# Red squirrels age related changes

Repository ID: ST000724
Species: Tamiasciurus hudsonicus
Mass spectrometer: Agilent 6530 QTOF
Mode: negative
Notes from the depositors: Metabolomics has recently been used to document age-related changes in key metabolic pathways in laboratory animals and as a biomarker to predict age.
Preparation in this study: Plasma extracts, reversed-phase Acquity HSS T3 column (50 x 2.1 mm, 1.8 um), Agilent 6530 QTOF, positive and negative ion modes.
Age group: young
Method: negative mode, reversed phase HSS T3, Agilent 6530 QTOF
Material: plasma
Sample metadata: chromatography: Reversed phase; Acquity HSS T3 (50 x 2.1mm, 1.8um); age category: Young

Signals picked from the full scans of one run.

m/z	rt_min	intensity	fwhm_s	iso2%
530.302	22.19	5.3e4	4	32
469.317	22.19	1.3e4	3	-
608.319	22.20	1.4e4	3	9
451.307	22.20	1.2e4	5	-
351.253	22.20	1.1e4	3	-
452.283	22.21	2.0e4	3	-
451.305	22.21	8.7e3	5	-
552.331	22.22	2.5e4	5	-
349.238	22.22	2.4e4	3	-
375.254	22.23	1.6e4	3	-
590.347	22.24	4.6e4	4	7
144.923	22.24	9.5e3	7	-
580.315	22.24	9.2e3	4	34
100.934	22.25	2.5e4	6	5
116.928	22.25	1.3e4	6	-
363.255	22.26	1.4e5	3	-
321.174	22.26	6.5e4	7	8
130.944	22.26	3.7e4	6	5
319.264	22.26	1.2e4	3	-
385.237	22.26	1.0e4	2	-
297.244	22.27	1.1e5	3	-
858.587	22.28	1.4e4	2	29
792.576	22.28	1.1e4	3	-
530.303	22.29	9.0e4	6	36
608.319	22.29	2.4e4	3	7
540.332	22.30	1.2e6	5	5
480.310	22.31	1.6e4	6	-
526.295	22.31	8.8e3	4	-
400.213	22.32	1.9e4	4	4
452.279	22.33	1.5e5	3	4
299.202	22.33	8.9e4	4	2
794.536	22.33	4.2e4	3	13
955.544	22.33	2.4e4	2	58
631.477	22.33	1.4e4	4	19
947.611	22.33	1.2e4	3	18
701.338	22.33	8.5e3	3	49
367.191	22.34	2.2e4	3	-
645.492	22.34	1.3e4	4	19
478.295	22.34	5.3e4	3	-
590.348	22.36	2.0e5	4	6
502.295	22.36	2.9e4	4	6
580.319	22.37	2.4e4	4	38
431.283	22.37	1.5e4	2	-
658.334	22.37	9.1e3	3	-
614.347	22.39	5.8e4	2	8
604.318	22.39	8.4e3	2	40
144.923	22.39	8.3e3	5	-
305.179	22.39	8.7e4	7	7
526.294	22.40	2.4e4	3	-
377.273	22.41	4.2e4	19	-
826.527	22.41	8.3e3	5	21
556.319	22.42	7.7e4	6	37
566.348	22.43	1.0e6	5	6
566.551	22.43	6.8e4	4	-
506.325	22.44	1.3e4	5	7
478.296	22.44	4.4e5	3	4
400.214	22.44	9.6e3	3	-
425.328	22.45	2.0e4	3	6
546.285	22.45	8.3e3	4	-
634.334	22.46	2.5e4	7	8
271.228	22.48	3.2e4	3	-
592.362	22.48	9.6e3	3	-
886.554	22.49	1.3e4	22	-
524.336	22.49	1.2e4	3	-
227.202	22.50	4.9e4	3	-
616.362	22.50	1.6e4	3	8
295.190	22.50	1.4e4	3	-
436.284	22.51	1.1e4	3	-
554.348	22.52	3.5e5	3	7
544.317	22.52	4.5e4	4	38
622.334	22.52	2.1e4	4	-
399.275	22.52	1.8e4	3	-
389.248	22.53	2.0e4	3	-
415.285	22.53	1.5e4	4	-
341.270	22.53	1.4e4	3	-
466.295	22.54	2.0e4	3	-
403.309	22.54	1.5e4	3	37
413.337	22.54	1.2e4	3	-
130.944	22.54	2.7e4	14	-
301.217	22.54	2.2e4	3	5
367.245	22.54	9.2e3	13	43
391.288	22.55	5.8e4	11	8
526.352	22.55	3.9e4	3	-
449.327	22.55	1.1e4	5	-
592.364	22.56	1.4e5	3	8
311.169	22.56	2.7e4	14	-
885.551	22.56	2.4e4	22	-
582.335	22.56	2.2e4	3	43
660.353	22.56	9.5e3	3	19
504.310	22.57	1.1e4	3	11
824.583	22.57	9.2e3	3	-
277.218	22.58	3.9e5	3	2
377.143	22.58	1.0e4	3	-
345.205	22.59	3.4e4	3	-
609.492	22.59	1.2e4	4	22
577.423	22.59	1.1e4	3	14
623.508	22.59	1.0e4	4	18
800.582	22.59	2.1e4	3	14
568.364	22.60	4.9e5	3	6
558.334	22.60	6.0e4	4	35
462.300	22.60	1.1e4	3	-
480.310	22.61	5.1e4	3	-
636.351	22.61	2.6e4	4	12
580.363	22.61	8.1e3	7	-
253.217	22.62	6.4e4	4	-
451.343	22.62	2.2e4	5	-
301.218	22.64	1.3e5	6	-
552.367	22.64	5.4e4	3	8
369.207	22.64	3.4e4	4	5
542.337	22.64	1.1e4	3	35
808.584	22.64	8.4e3	3	-
359.176	22.65	8.9e3	3	-
417.302	22.67	2.0e5	4	5
940.666	22.67	2.9e4	2	20
625.425	22.67	1.5e4	4	14
730.393	22.67	1.2e4	3	23
558.334	22.68	6.1e4	5	-
824.583	22.68	5.7e4	3	-
633.493	22.68	2.8e4	4	20
961.588	22.68	2.2e4	3	62
647.508	22.69	3.1e4	4	-
568.364	22.69	7.5e5	4	6
480.311	22.70	5.1e5	3	4
508.342	22.70	1.0e4	5	-
241.217	22.71	1.3e4	3	-
560.332	22.72	2.1e4	5	-
559.338	22.72	1.6e4	5	-
327.233	22.73	9.8e4	3	3
636.350	22.73	2.3e4	3	-
826.597	22.74	2.6e4	2	-
303.234	22.74	4.9e5	3	2
371.221	22.74	3.5e4	3	-
629.455	22.74	1.3e4	4	-
919.633	22.74	8.3e3	2	80
339.208	22.75	2.8e4	2	30
802.597	22.75	2.4e4	3	14
605.455	22.75	2.4e4	3	-
279.234	22.76	1.1e6	3	2
347.221	22.76	8.1e4	3	3
315.210	22.76	5.5e4	2	33
581.456	22.76	5.4e4	3	9
398.133	22.76	3.4e4	3	38
379.158	22.76	3.3e4	4	9
642.396	22.76	3.2e4	3	20
311.169	22.76	3.0e4	16	7
611.508	22.76	3.0e4	4	17
625.524	22.76	2.7e4	4	16
431.317	22.76	2.6e4	3	-
337.186	22.76	2.0e4	3	-
325.238	22.76	1.5e4	3	-
895.632	22.76	1.3e4	3	60
649.445	22.76	1.2e4	2	-
116.928	22.76	1.1e4	62	-
415.208	22.76	9.8e3	3	-
828.613	22.76	9.7e3	2	18
369.241	22.76	8.4e3	5	-
594.378	22.77	3.0e4	4	9
686.421	22.77	1.8e4	4	20
506.325	22.77	1.0e4	3	-
452.187	22.77	9.9e3	6	12
473.306	22.78	2.2e4	3	-
267.233	22.80	2.4e4	3	-
829.654	22.81	8.1e3	3	52
464.315	22.83	5.5e4	3	-
377.273	22.83	4.2e4	10	11
445.332	22.84	6.9e4	3	7
391.288	22.84	6.6e4	11	7
582.378	22.84	5.1e4	3	8
433.332	22.84	2.0e4	10	-
572.345	22.84	1.1e4	4	-
323.221	22.88	5.3e4	3	-
601.520	22.88	3.6e4	3	13
466.331	22.88	3.6e4	3	-
638.423	22.88	2.4e4	4	18
587.507	22.88	1.5e4	3	-
554.383	22.88	1.3e4	3	7
428.188	22.88	1.3e4	5	-
255.234	22.89	4.0e5	3	2
305.249	22.89	9.5e4	4	3
374.133	22.89	4.3e4	3	38
355.158	22.89	3.2e4	4	10
594.397	22.89	2.9e4	3	19
533.455	22.89	2.8e4	3	8
301.238	22.89	2.3e4	3	-
313.191	22.89	1.7e4	3	32
383.257	22.89	1.3e4	18	-
373.236	22.89	1.0e4	3	-
341.226	22.89	9.8e3	2	30
391.208	22.89	9.7e3	4	-
291.210	22.89	9.6e3	2	-
583.469	22.89	8.1e3	3	-
511.473	22.89	8.1e3	3	-
329.249	22.89	7.1e4	3	4
365.225	22.89	1.1e4	3	-
397.234	22.89	1.1e4	3	-
281.249	22.96	7.6e5	3	2
130.944	22.96	5.4e4	55	-
400.148	22.96	5.2e4	3	40
585.487	22.96	5.0e4	3	8
317.225	22.96	4.9e4	3	32
381.174	22.96	4.5e4	4	10
646.428	22.96	3.9e4	3	19
100.934	22.96	3.9e4	67	-
381.259	22.96	3.8e4	17	-
627.539	22.96	3.2e4	4	15
690.453	22.96	2.4e4	4	17
327.254	22.96	2.1e4	3	-
339.207	22.96	2.1e4	4	-
595.344	22.96	1.9e4	3	-
653.473	22.96	1.8e4	3	-
597.358	22.96	1.7e4	5	-
522.286	22.96	1.4e4	3	-
417.223	22.96	1.3e4	4	-
454.203	22.96	1.3e4	6	-
337.152	22.96	1.2e4	9	-
563.504	22.96	9.8e3	3	-
349.236	22.97	6.9e4	3	3
901.679	22.97	1.2e4	3	48
659.550	22.98	3.3e4	3	37
755.524	22.98	1.4e4	3	20
596.391	22.99	1.8e4	3	-
331.264	23.00	1.8e4	3	5
429.180	23.01	8.1e3	5	-
269.249	23.05	3.0e4	3	2
307.264	23.08	4.6e4	3	3
295.264	23.13	1.9e4	3	5
357.281	23.13	9.4e3	3	-
144.923	23.19	1.4e4	73	-
456.219	23.22	1.8e4	6	12
412.193	23.22	1.1e4	5	-
694.485	23.23	3.4e4	4	18
319.240	23.23	1.0e4	3	40
283.265	23.24	2.4e5	4	2
383.190	23.24	3.8e4	3	10
402.164	23.24	3.0e4	3	42
650.459	23.24	2.6e4	3	20
589.517	23.24	1.8e4	3	-
341.223	23.24	1.1e4	4	31
329.270	23.24	1.0e4	4	-
419.239	23.24	1.0e4	4	-
657.504	23.24	9.5e3	3	-
351.251	23.24	3.1e4	4	4
431.196	23.27	9.9e3	4	-
635.411	23.29	1.1e4	3	27
309.280	23.31	4.1e4	3	-
624.424	23.31	9.7e3	4	8
719.534	23.66	1.6e4	4	11
311.295	23.67	2.0e4	3	-
745.550	23.77	3.4e4	4	12
619.289	23.83	8.2e3	24	-
798.530	23.85	1.1e4	4	15
723.521	23.86	8.9e3	4	38
733.551	23.87	4.6e4	4	11
801.539	23.87	9.2e3	4	16
421.227	23.90	6.4e4	7	8
446.377	23.90	9.2e3	4	5
293.179	23.91	1.0e4	33	7
325.185	23.92	2.5e4	6	8
581.367	23.93	6.2e5	4	41
305.180	23.94	8.9e4	4	8
591.394	23.94	4.6e4	4	12
848.545	23.95	1.0e4	4	20
774.530	23.95	1.1e4	3	27
744.564	23.96	1.9e4	3	14
734.536	23.96	1.6e4	3	45
824.546	24.00	6.7e4	5	13
892.532	24.00	1.5e4	5	16
814.517	24.01	1.0e4	5	46
217.952	24.03	1.9e4	9	5
800.546	24.05	1.0e5	4	13
868.532	24.05	1.6e4	3	15
790.518	24.05	1.3e4	3	39
659.514	24.09	2.0e4	3	12
747.567	24.10	2.7e5	5	11
720.518	24.10	9.5e3	4	11
737.537	24.10	2.7e4	5	45
815.553	24.11	2.3e4	5	14
874.559	24.13	9.3e3	4	20
788.975	24.15	1.1e4	22	-
812.544	24.15	8.9e3	4	-
918.549	24.16	1.4e4	3	18
840.532	24.16	1.1e4	4	46
600.521	24.16	8.3e3	3	9
850.562	24.17	9.8e4	4	15
788.545	24.18	1.6e4	4	-
762.508	24.20	2.3e4	4	15
491.359	24.20	8.6e3	7	14
339.327	24.20	1.0e4	4	-
800.546	24.21	7.6e4	5	13
826.562	24.22	1.8e5	5	13
738.509	24.22	6.5e4	3	14
712.493	24.22	8.2e3	3	14
773.581	24.25	1.1e4	4	13
894.548	24.25	1.4e4	10	17
776.546	24.29	2.5e4	4	14
749.582	24.31	2.1e4	4	11
850.562	24.35	8.4e4	4	-
840.534	24.35	9.0e3	4	48
918.548	24.35	1.1e4	4	-
761.582	24.36	1.4e4	3	-
876.577	24.36	9.5e3	4	17
762.514	24.38	2.8e4	5	-
852.573	24.38	1.8e4	6	16
816.533	24.40	2.0e4	4	47
826.562	24.41	3.0e5	4	14
738.510	24.44	2.5e5	4	12
746.514	24.45	4.8e4	4	13
734.514	24.45	9.7e3	4	19
802.563	24.46	4.4e5	5	12
714.510	24.48	2.4e5	4	10
788.525	24.49	7.8e4	4	13
582.511	24.49	5.3e4	4	8
792.533	24.49	2.4e4	6	45
696.499	24.49	1.4e4	4	13
722.514	24.50	1.3e4	4	-
870.548	24.51	1.1e4	4	15
842.548	24.54	1.1e4	4	45
852.578	24.55	1.3e5	4	15
764.526	24.57	2.5e5	4	12
828.578	24.60	2.8e5	7	14
740.526	24.60	3.3e5	4	11
896.564	24.65	1.3e4	10	-
746.514	24.68	8.3e4	3	-
775.597	24.68	6.5e4	4	-
776.586	24.68	3.5e4	3	-
687.545	24.68	3.2e4	3	10
608.526	24.68	1.6e4	3	10
777.568	24.68	1.1e4	3	-
742.532	24.69	3.3e4	4	-
325.185	24.69	2.5e4	6	-
818.549	24.69	1.9e4	10	47
734.514	24.69	1.6e4	4	-
808.516	24.69	8.1e3	4	-
112.986	24.70	7.7e4	5	1
852.577	24.70	5.6e4	4	-
885.551	24.70	4.9e4	5	-
833.520	24.70	4.4e4	5	15
861.551	24.70	4.3e4	5	18
887.563	24.70	3.0e4	5	16
728.525	24.70	1.6e4	4	14
810.564	24.70	1.5e4	4	-
764.526	24.70	3.3e5	4	13
768.553	24.70	1.4e4	4	-
485.273	24.70	1.4e4	4	-
832.521	24.70	9.8e3	3	-
736.527	24.70	9.6e3	4	-
116.928	24.70	8.7e3	5	21
710.513	24.71	3.2e4	4	19
878.591	24.71	1.4e4	5	20
722.515	24.72	6.4e5	3	14
790.529	24.72	3.9e4	4	21
584.527	24.72	3.7e4	4	9
144.923	24.72	2.0e4	7	-
574.498	24.72	1.3e4	4	36
752.526	24.73	6.4e4	3	16
130.944	24.73	5.5e4	7	5
514.276	24.73	5.0e4	6	12
100.934	24.73	4.6e4	7	-
840.577	24.73	3.3e4	4	-
772.529	24.74	3.7e4	7	19
778.560	24.74	2.7e4	5	15
748.528	24.74	2.5e4	7	-
628.553	24.75	1.1e4	4	10
884.560	24.78	8.1e3	5	-
816.576	24.79	7.2e4	4	-
698.513	24.80	1.9e4	5	13
854.592	24.80	3.6e4	8	15
728.524	24.80	1.5e4	4	11
828.578	24.83	1.1e5	5	14
596.526	24.83	8.8e3	4	11
740.525	24.85	3.9e4	5	14
812.582	24.85	1.0e4	4	17
173.930	24.85	8.4e3	11	-
790.542	24.87	1.9e4	4	18
748.531	24.88	1.6e5	4	12
760.529	24.88	1.1e4	4	-
766.540	24.89	1.9e4	8	-
804.579	24.90	3.1e5	6	13
794.549	24.90	2.5e4	7	43
716.526	24.91	7.4e4	4	11
700.530	24.91	3.5e4	4	10
774.545	24.91	1.2e4	4	14
724.530	24.92	4.6e4	6	13
872.564	24.95	1.5e4	8	17
736.529	24.96	1.2e4	5	-
217.952	24.97	1.2e4	8	-
838.597	24.98	2.2e4	4	16
878.593	24.99	5.8e4	5	19
173.926	24.99	9.4e3	4	-
790.542	25.03	4.9e4	5	17
898.579	25.03	8.2e3	3	20
750.543	25.04	2.0e4	5	12
748.529	25.05	3.5e4	4	-
712.529	25.05	8.6e3	4	-
726.545	25.06	2.6e4	4	12
854.595	25.07	2.3e5	5	14
844.565	25.07	1.4e4	5	51
736.530	25.09	2.3e4	5	-
766.542	25.11	7.4e5	5	13
738.542	25.13	9.1e3	6	19
